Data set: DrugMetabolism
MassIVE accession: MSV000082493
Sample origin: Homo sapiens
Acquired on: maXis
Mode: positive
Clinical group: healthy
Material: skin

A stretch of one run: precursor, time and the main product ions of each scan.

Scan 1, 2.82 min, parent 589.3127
133.082 7
307.153 11
309.171 3
331.176 3
578.324 7
578.823 4
586.303 25
586.805 15
587.305 4
589.311 100

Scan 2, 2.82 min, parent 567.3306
89.055 73
133.082 91
177.109 41
239.150 26
283.151 38
307.150 100
323.148 26
337.108 100
564.301 30
564.790 29

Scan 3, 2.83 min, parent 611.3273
89.054 2
133.083 4
600.335 7
600.835 6
601.339 3
608.317 21
608.820 12
609.325 6
609.815 2
611.326 100

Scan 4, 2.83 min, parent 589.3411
89.055 84
133.083 100
177.112 59
283.176 20
307.152 95
327.197 24
337.099 20
586.303 79
586.805 62
587.301 28

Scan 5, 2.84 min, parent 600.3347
89.055 100
133.081 61
177.109 50
261.129 27
305.154 32
337.106 34
393.208 41
437.239 48
597.361 33
600.330 58

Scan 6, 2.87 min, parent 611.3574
89.055 79
107.066 27
133.083 100
177.111 52
239.150 17
325.198 19
337.108 22
351.181 30
608.321 48
609.321 33

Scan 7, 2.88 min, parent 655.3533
89.055 4
133.082 6
337.106 4
338.111 4
644.361 7
644.869 3
652.344 16
652.848 15
653.351 7
655.352 100

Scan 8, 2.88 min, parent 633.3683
89.055 66
133.083 100
177.111 25
283.179 24
287.148 18
327.200 21
622.342 20
630.332 62
630.829 23
631.347 29

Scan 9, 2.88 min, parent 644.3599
89.053 41
133.084 100
305.160 35
337.107 24
349.178 42
437.235 43
481.263 34
525.289 26
642.382 26
644.358 97

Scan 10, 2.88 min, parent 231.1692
85.035 5
87.074 6
99.077 5
131.074 4
142.123 8
145.097 4
155.062 5
171.134 5
185.127 6
231.170 100

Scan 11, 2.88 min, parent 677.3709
89.054 5
133.083 7
337.107 6
365.136 7
666.369 4
674.355 19
674.852 16
675.357 7
675.867 5
677.364 100

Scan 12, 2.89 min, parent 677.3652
89.054 4
177.105 4
337.105 4
365.136 6
666.372 11
666.876 6
674.354 17
674.864 14
675.363 7
677.363 100

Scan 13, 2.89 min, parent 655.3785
89.055 100
133.083 97
177.110 25
239.146 29
337.105 58
338.110 49
644.360 31
652.343 70
652.851 56
653.338 40

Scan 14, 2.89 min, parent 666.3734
89.055 71
133.083 74
177.112 45
325.198 36
337.196 30
349.189 33
351.182 60
351.211 28
459.752 27
666.375 100

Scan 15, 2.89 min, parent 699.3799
89.055 8
133.082 9
287.149 3
305.154 4
688.392 4
688.888 8
696.369 17
696.883 26
697.375 15
699.378 100

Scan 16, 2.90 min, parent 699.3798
89.056 3
133.083 5
177.109 4
688.387 8
688.888 4
689.386 3
696.369 15
696.877 12
697.380 8
699.378 100

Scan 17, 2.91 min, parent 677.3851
89.055 81
133.083 78
177.112 55
195.121 35
287.148 32
337.101 31
365.139 39
674.354 76
674.852 100
675.359 40

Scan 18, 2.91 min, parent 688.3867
89.053 45
133.083 100
177.110 27
221.142 21
287.147 22
329.138 26
393.209 29
525.285 40
685.905 22
688.383 65

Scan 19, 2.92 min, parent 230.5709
105.029 100
149.056 16
150.061 16
163.025 18
178.998 21
181.035 16
197.010 42
207.051 21
215.022 45
225.064 17

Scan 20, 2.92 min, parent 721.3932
133.080 5
177.111 4
569.313 2
710.403 3
710.907 3
711.401 3
718.380 14
718.882 10
719.384 7
721.392 100

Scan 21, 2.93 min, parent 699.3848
89.054 14
133.081 21
177.108 12
221.140 6
331.177 6
367.202 6
696.369 21
696.878 10
697.385 16
699.378 100

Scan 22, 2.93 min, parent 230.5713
105.029 100
125.093 9
149.057 21
150.060 12
163.024 13
179.000 17
197.011 19
207.050 15
215.021 31
225.062 14

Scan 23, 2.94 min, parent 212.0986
105.029 28
149.057 100
150.060 11

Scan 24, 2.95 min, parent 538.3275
89.055 100
111.069 30
133.083 100
151.041 35
155.097 41
177.109 93
265.162 46
331.108 33
477.241 78
523.267 57

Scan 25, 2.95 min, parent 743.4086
89.055 12
133.083 22
134.087 6
177.111 8
382.211 5
732.403 8
740.389 10
740.897 18
741.401 13
743.403 100

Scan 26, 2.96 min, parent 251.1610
93.066 10
131.049 5
203.079 6
209.119 5
212.086 6
216.053 6
232.132 7
235.112 5
241.112 5
251.161 100

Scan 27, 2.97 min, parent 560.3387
87.041 25
89.054 42
111.068 22
117.085 20
124.077 21
133.083 100
177.112 51
337.106 40
351.178 51
351.213 19

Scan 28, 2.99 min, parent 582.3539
89.055 44
133.083 100
177.109 42
243.153 21
267.157 28
335.182 35
337.103 69
579.317 39
579.353 25
580.356 36

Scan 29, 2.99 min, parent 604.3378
89.055 17
133.082 35
155.098 10
177.110 30
199.124 9
221.139 20
243.155 9
601.842 14
602.361 10
604.336 100

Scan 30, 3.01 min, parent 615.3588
89.056 59
133.083 79
144.071 66
166.089 100
177.112 75
221.136 55
283.168 55
305.140 87
612.335 66
613.358 75

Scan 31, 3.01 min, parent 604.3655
89.056 51
102.064 17
133.082 34
177.108 26
221.138 37
277.106 17
289.104 17
335.184 27
337.104 100
601.315 19

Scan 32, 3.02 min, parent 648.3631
89.056 8
133.083 7
177.112 5
188.102 6
305.138 4
337.105 48
338.106 8
645.341 8
645.901 7
648.362 100

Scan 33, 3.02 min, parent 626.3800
89.057 6
133.085 10
155.098 6
177.111 9
199.122 4
221.137 6
541.012 4
622.020 7
623.030 100
624.037 23

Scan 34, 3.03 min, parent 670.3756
89.055 4
133.080 5
181.047 5
659.384 3
659.885 3
667.248 2
667.363 6
667.891 12
668.395 8
670.376 100

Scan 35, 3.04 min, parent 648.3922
89.054 20
124.077 9
133.082 27
177.110 38
199.124 8
221.137 14
335.182 13
337.103 100
338.109 11
365.139 7

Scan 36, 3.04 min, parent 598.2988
167.067 8
184.071 100
305.151 7
307.167 12
335.187 7
337.110 21
595.298 9
595.345 33
596.342 14
598.296 96

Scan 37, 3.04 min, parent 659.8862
89.056 9
133.083 17
177.111 8
181.048 100
182.053 8
210.116 8
254.140 8
281.158 7
343.101 29
344.105 9

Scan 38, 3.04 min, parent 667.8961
89.055 46
133.082 100
175.096 35
177.111 68
221.135 34
243.151 26
337.104 24
351.211 22
659.387 22
667.888 45

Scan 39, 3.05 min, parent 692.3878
89.055 5
166.089 6
188.102 3
351.212 4
365.134 4
681.899 4
689.392 3
689.903 13
690.410 11
692.387 100

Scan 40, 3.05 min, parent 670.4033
89.054 56
133.083 100
155.100 28
177.110 55
199.124 33
221.128 30
243.157 29
365.200 27
667.360 67
667.887 28

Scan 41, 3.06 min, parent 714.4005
133.083 4
166.088 3
205.119 2
276.160 2
703.414 3
711.317 2
711.393 7
711.922 16
712.417 10
714.403 100

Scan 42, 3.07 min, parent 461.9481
80.051 20
89.054 87
102.061 19
124.078 34
133.084 100
146.089 23
155.095 41
168.107 15
177.110 49
199.125 29

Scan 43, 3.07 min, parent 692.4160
89.054 60
133.083 100
146.089 22
177.110 59
199.124 55
243.154 35
265.165 31
351.176 23
689.373 27
689.912 35

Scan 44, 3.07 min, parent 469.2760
89.055 39
124.076 12
133.084 50
146.088 11
155.098 13
166.090 13
177.111 17
188.104 12
232.128 12
467.261 100

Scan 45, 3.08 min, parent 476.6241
80.049 22
89.055 70
102.063 40
124.077 49
133.083 100
146.092 18
155.097 43
177.111 65
199.125 24
221.140 16

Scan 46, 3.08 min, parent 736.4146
89.055 3
133.082 4
177.105 5
188.100 3
337.117 3
351.216 3
733.413 4
733.938 10
734.438 11
736.413 100

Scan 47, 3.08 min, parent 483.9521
89.054 82
124.078 66
133.082 100
144.074 31
166.088 33
177.108 58
481.244 54
481.274 50
481.922 53
482.265 32

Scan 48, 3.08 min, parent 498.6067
89.055 68
102.063 30
133.083 100
144.075 34
146.091 30
166.090 49
177.110 70
496.598 61
496.935 34
498.606 57

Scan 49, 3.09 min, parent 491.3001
80.050 22
89.055 73
102.064 30
124.077 33
133.083 100
155.098 27
177.109 67
178.114 17
199.123 17
221.138 21

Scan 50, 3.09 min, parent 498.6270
89.054 93
102.063 32
124.077 42
133.083 100
146.089 49
155.098 39
166.087 42
177.111 71
188.102 27
496.939 36

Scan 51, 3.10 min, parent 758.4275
89.054 7
133.081 11
155.098 3
177.111 11
221.138 3
337.106 7
755.418 5
755.949 20
756.455 7
758.425 100

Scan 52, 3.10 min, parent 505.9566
80.049 21
89.055 89
102.063 34
124.077 32
133.083 100
146.092 21
155.097 42
177.110 57
199.126 13
221.139 17

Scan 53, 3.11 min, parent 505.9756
80.050 21
89.055 69
102.063 30
124.077 30
133.083 100
146.092 19
155.098 34
177.110 65
199.124 24
221.136 36

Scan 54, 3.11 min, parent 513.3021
80.049 38
89.055 64
102.063 41
133.082 100
144.076 35
155.095 31
166.087 51
177.110 46
188.102 42
511.278 54

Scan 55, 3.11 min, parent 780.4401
89.056 10
133.082 13
177.113 8
188.101 8
221.135 8
769.451 6
777.430 9
777.961 14
778.464 16
780.440 100

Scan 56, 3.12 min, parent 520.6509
89.055 69
102.063 26
124.076 32
133.083 100
146.091 16
155.098 39
166.090 16
177.110 70
199.125 13
221.136 15

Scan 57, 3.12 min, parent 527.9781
89.054 65
124.077 43
133.083 100
144.075 45
155.095 40
166.087 72
177.112 83
188.101 65
210.117 29
526.291 35

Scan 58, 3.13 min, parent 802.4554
89.054 5
133.082 12
177.110 11
209.076 5
397.237 6
435.234 7
799.433 9
799.966 7
800.474 14
802.455 100

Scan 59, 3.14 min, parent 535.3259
80.049 15
89.055 74
102.063 31
124.078 31
133.083 100
155.097 38
177.112 54
199.124 22
221.137 24
533.280 20

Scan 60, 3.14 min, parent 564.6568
89.055 65
102.064 20
124.078 24
133.082 100
144.076 21
146.091 24
155.097 24
177.110 64
221.136 32
337.104 21

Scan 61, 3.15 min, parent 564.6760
89.055 55
102.063 21
124.077 30
133.083 100
146.091 22
155.097 40
166.088 16
177.110 81
199.124 40
221.138 31

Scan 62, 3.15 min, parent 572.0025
89.055 55
133.082 100
144.075 39
166.088 56
177.111 61
188.103 60
210.114 40
221.138 37
569.978 54
570.315 45

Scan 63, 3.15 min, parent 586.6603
89.055 46
133.083 69
144.075 25
166.088 31
177.111 43
188.102 26
221.138 18
584.655 28
584.988 26
586.660 100

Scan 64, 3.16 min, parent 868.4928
89.055 2
133.083 13
155.098 3
177.109 3
188.103 4
243.151 4
857.996 3
866.012 9
866.507 11
868.491 100

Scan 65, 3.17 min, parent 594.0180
89.054 71
102.063 17
124.078 32
133.083 100
146.091 22
155.097 45
177.110 76
199.123 28
221.137 33
243.151 16

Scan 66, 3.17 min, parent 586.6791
89.054 80
133.083 100
155.097 33
166.088 69
177.110 62
188.101 40
199.124 34
210.115 33
221.138 35
584.654 37

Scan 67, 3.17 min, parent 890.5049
133.083 6
177.108 4
221.131 4
243.151 8
277.145 4
351.221 5
770.555 7
888.034 11
888.532 12
890.509 100

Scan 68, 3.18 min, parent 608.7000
89.055 65
102.063 17
124.077 23
133.083 100
146.091 25
155.097 38
177.110 78
199.124 27
221.138 41
243.151 19

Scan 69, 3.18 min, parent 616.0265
89.055 80
133.083 100
144.074 31
166.088 42
177.110 78
210.115 48
221.137 31
254.144 22
614.003 30
614.338 50

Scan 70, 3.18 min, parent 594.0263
89.055 82
102.064 23
124.076 22
133.082 100
146.091 26
155.097 43
177.110 81
199.123 39
221.139 32
591.316 20

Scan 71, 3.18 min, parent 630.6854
89.055 37
133.083 50
144.074 21
166.088 32
177.110 39
188.101 19
221.136 16
628.679 19
629.020 18
630.686 100

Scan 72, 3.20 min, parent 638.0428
89.055 55
124.077 26
133.082 100
146.093 19
155.097 33
166.088 24
177.111 88
199.124 33
210.116 16
221.137 39

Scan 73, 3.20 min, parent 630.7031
89.054 52
133.083 100
144.074 43
166.088 78
177.110 59
188.103 24
199.123 39
221.132 37
254.144 27
628.673 47

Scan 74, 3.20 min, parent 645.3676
89.055 26
133.083 49
144.074 24
166.088 18
177.111 34
188.100 21
221.135 17
643.355 19
643.687 31
645.358 100

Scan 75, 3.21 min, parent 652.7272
89.055 66
102.063 21
124.077 33
133.083 100
155.097 31
177.110 70
199.123 43
221.137 41
265.164 23
337.105 64

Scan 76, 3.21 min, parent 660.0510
89.054 43
133.083 100
144.077 43
166.088 49
177.111 51
188.103 45
210.116 36
221.137 41
658.029 49
658.363 55

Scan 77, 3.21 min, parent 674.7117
89.056 30
133.082 38
166.089 26
177.111 36
188.103 26
210.115 23
232.130 15
672.705 25
673.048 29
674.709 100

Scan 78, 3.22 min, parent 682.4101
89.055 52
102.064 25
124.077 23
133.083 100
166.088 19
177.111 85
199.125 47
221.137 44
243.148 21
365.137 44

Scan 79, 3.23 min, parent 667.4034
89.055 95
124.077 52
133.083 100
146.091 27
155.100 29
177.111 94
199.121 31
221.138 51
243.154 31
665.359 32

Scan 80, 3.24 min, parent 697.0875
89.054 52
133.083 100
146.090 15
155.094 20
177.112 62
199.125 30
210.116 20
221.135 31
265.167 17
695.367 16

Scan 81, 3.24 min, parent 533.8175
89.055 80
102.063 41
124.078 28
133.083 100
146.092 19
155.097 41
168.106 19
177.112 58
188.105 16
199.123 22

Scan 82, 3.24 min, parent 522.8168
87.038 21
89.055 49
102.063 34
124.078 45
133.083 100
146.091 34
155.095 48
177.110 59
221.133 22
521.306 41

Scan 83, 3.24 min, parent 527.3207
80.049 23
89.055 100
102.064 33
124.075 26
133.083 86
144.073 24
146.088 20
166.095 22
177.109 38
525.280 28

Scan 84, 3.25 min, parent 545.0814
80.049 38
89.055 74
102.063 34
124.076 47
133.083 100
146.091 32
155.098 21
177.110 61
221.137 23
337.104 33

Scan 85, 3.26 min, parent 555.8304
89.055 67
102.064 24
124.078 34
133.083 100
146.091 33
155.099 21
166.087 23
168.104 22
177.110 83
553.351 22

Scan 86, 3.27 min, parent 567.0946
89.054 53
102.062 40
124.077 39
133.083 100
155.096 43
177.111 69
221.136 42
337.104 51
565.321 36
565.371 56

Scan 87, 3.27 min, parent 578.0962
89.054 66
102.062 34
124.076 33
133.083 100
146.093 31
155.096 41
168.105 27
177.112 66
199.122 28
221.138 28

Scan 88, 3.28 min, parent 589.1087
87.039 17
89.055 100
102.063 26
124.077 25
133.083 100
146.090 46
177.110 59
199.120 26
221.138 39
254.139 18

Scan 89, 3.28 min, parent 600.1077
89.055 38
102.064 20
124.078 45
133.083 100
155.098 21
166.087 17
177.111 43
221.134 21
597.356 34
598.364 24

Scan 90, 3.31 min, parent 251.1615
141.032 6
143.055 6
169.117 5
192.063 7
193.110 6
219.113 6
232.886 6
238.099 9
249.146 8
251.163 100

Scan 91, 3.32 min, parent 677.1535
89.054 38
124.076 33
133.083 47
146.092 25
177.110 46
199.119 32
210.113 21
221.136 32
337.108 50
365.140 100

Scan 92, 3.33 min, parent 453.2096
191.106 4
277.146 4
335.181 46
336.181 4
377.197 5
393.231 11
394.230 5
433.260 6
451.267 100
453.210 48

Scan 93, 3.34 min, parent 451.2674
307.151 4
309.163 5
335.181 25
349.203 5
393.223 8
433.255 5
448.287 4
449.215 14
449.254 34
451.267 100

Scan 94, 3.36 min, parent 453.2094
291.156 4
309.163 13
335.183 16
336.183 6
377.198 5
393.223 9
433.256 4
450.250 4
451.269 100
453.210 90

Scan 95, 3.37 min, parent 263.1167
147.116 4
232.001 3
261.109 100
263.116 44

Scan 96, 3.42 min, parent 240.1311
105.029 21
117.087 11
163.073 100
164.076 8

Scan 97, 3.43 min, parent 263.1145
261.108 100
263.115 26

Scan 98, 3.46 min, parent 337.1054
159.102 1
169.121 2
217.100 2
223.148 1
242.097 2
243.178 1
268.170 1
275.205 1
335.218 11
337.105 100

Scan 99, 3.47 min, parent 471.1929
210.150 11
227.057 10
227.124 13
261.108 13
263.083 10
301.097 28
468.264 19
469.240 22
469.282 16
471.190 100

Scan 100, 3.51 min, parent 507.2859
125.093 27
135.115 25
267.157 52
301.163 28
323.149 32
449.254 26
504.307 35
505.262 81
505.274 94
505.312 100

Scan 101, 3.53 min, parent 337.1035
151.073 1
165.091 2
203.098 1
223.115 1
275.128 1
318.209 1
319.191 1
335.183 6
335.218 10
337.105 100

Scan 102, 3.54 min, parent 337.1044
201.076 1
221.125 2
221.806 1
247.077 1
254.092 2
259.106 1
273.190 1
335.185 11
335.221 9
337.105 100

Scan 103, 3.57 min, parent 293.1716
111.078 22
123.039 30
177.087 9
183.100 14
215.140 9
235.129 28
236.135 11
257.157 9
273.155 10
293.172 100

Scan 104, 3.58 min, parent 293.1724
111.077 8
123.038 58
147.080 10
177.082 10
179.105 8
207.136 8
209.117 7
235.130 24
249.152 8
293.173 100

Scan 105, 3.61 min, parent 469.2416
135.118 5
139.106 6
189.126 6
207.106 7
227.127 7
307.198 5
449.287 7
467.255 17
467.294 19
469.242 100

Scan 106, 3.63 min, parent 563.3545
228.124 5
249.142 11
307.187 5
337.106 32
350.161 5
560.286 6
560.324 9
561.337 61
561.415 9
563.354 100

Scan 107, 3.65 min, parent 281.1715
227.112 11
235.025 9
241.106 10
245.153 12
264.180 11
265.182 12
272.147 12
277.216 10
279.156 19
281.174 100

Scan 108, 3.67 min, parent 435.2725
215.141 3
225.111 3
233.079 3
235.090 3
319.191 7
335.178 3
415.282 3
432.245 2
433.257 35
435.273 100

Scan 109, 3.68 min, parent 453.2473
121.099 9
125.096 9
193.115 10
227.128 11
243.132 10
335.184 9
450.258 11
451.232 24
451.266 48
453.246 100

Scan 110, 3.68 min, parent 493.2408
183.099 14
249.108 10
305.144 16
334.165 9
459.314 12
475.301 10
490.201 9
490.281 15
491.264 68
493.242 100

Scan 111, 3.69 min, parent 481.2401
95.028 9
175.097 10
183.101 9
445.210 8
461.254 10
462.299 8
478.277 13
479.212 12
479.263 47
481.245 100

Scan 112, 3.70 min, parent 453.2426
165.083 14
187.109 13
192.119 11
246.121 13
279.158 16
293.178 14
433.274 12
435.325 12
450.261 19
451.267 100

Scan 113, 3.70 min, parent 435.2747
105.103 2
227.124 3
277.149 3
293.861 2
296.065 2
333.172 2
417.252 2
433.223 14
433.258 26
435.272 100

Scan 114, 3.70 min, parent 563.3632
165.087 6
227.128 6
293.177 7
293.212 6
309.172 6
415.228 6
447.267 11
543.324 6
561.343 57
563.356 100

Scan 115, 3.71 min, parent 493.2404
123.038 3
143.105 4
153.085 2
183.104 3
387.205 2
417.254 2
477.320 3
490.282 3
491.262 13
493.241 100

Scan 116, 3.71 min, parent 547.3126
227.124 100
245.142 57
337.104 59
341.191 49
359.212 54
373.225 45
387.207 63
511.295 45
529.298 57
545.337 62

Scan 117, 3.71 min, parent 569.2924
227.129 11
251.125 14
409.185 11
451.234 7
507.224 7
566.297 11
566.376 57
567.310 23
567.362 27
569.292 100

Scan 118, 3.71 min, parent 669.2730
337.105 30
338.108 9
353.098 29
549.233 7
609.257 13
610.245 8
666.368 7
667.329 19
667.373 16
669.274 100
